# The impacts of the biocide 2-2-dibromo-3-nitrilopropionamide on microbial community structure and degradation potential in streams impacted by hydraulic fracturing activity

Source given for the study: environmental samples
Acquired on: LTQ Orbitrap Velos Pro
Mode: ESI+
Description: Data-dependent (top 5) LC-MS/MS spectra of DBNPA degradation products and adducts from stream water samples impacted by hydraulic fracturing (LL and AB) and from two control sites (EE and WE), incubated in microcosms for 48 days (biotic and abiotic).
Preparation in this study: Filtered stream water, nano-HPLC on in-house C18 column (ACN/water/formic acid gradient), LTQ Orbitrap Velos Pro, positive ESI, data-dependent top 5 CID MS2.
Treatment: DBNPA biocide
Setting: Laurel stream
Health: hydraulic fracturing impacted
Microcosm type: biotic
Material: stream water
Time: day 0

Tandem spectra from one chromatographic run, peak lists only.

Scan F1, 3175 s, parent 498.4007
strong (>30%): 391.7448 453.3452
medium (5-30%): 181.1227 204.8462 216.1237 251.7727 291.1943 389.9675 421.9000 480.1355

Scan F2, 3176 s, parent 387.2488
strong (>30%): 337.2121 355.2228 369.2382

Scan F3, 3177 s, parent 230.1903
strong (>30%): 230.1903
medium (5-30%): 173.1199 212.1645

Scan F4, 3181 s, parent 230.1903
strong (>30%): 230.1904
medium (5-30%): 173.1199

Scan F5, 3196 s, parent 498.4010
strong (>30%): 391.7436 392.2451
medium (5-30%): 216.1229 291.1939 392.7473 454.3465 455.0294 481.3019
weak (<5%): 432.7820

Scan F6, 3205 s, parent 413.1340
strong (>30%): 369.0799 395.0662 396.0692 396.1277
medium (5-30%): 120.0235 175.0028 304.0238 386.0524 397.0689 404.7813

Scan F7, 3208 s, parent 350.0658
strong (>30%): 322.0344
medium (5-30%): 304.0240 350.0659

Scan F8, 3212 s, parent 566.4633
strong (>30%): 453.3436 557.4218 557.9244
medium (5-30%): 435.3327 454.3471 521.1468 521.4045 548.4104 549.0911
weak (<5%): 494.1930

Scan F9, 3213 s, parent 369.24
strong (>30%): 337.2121
medium (5-30%): 210.1490 228.1595 242.1751 350.0660 351.0693

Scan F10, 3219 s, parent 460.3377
strong (>30%): 415.2538 419.0083
medium (5-30%): 309.1888 326.2473 415.1513 437.0206 442.1109 442.3782 443.2128 457.2938

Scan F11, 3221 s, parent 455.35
strong (>30%): 436.3362
medium (5-30%): 209.1650 210.1683 226.1914 227.1949 336.2283 337.2316 418.3259 437.3392
weak (<5%): 210.1488

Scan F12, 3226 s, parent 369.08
strong (>30%): 337.2121 350.0659
medium (5-30%): 210.1489 228.1595 242.1751 351.0693
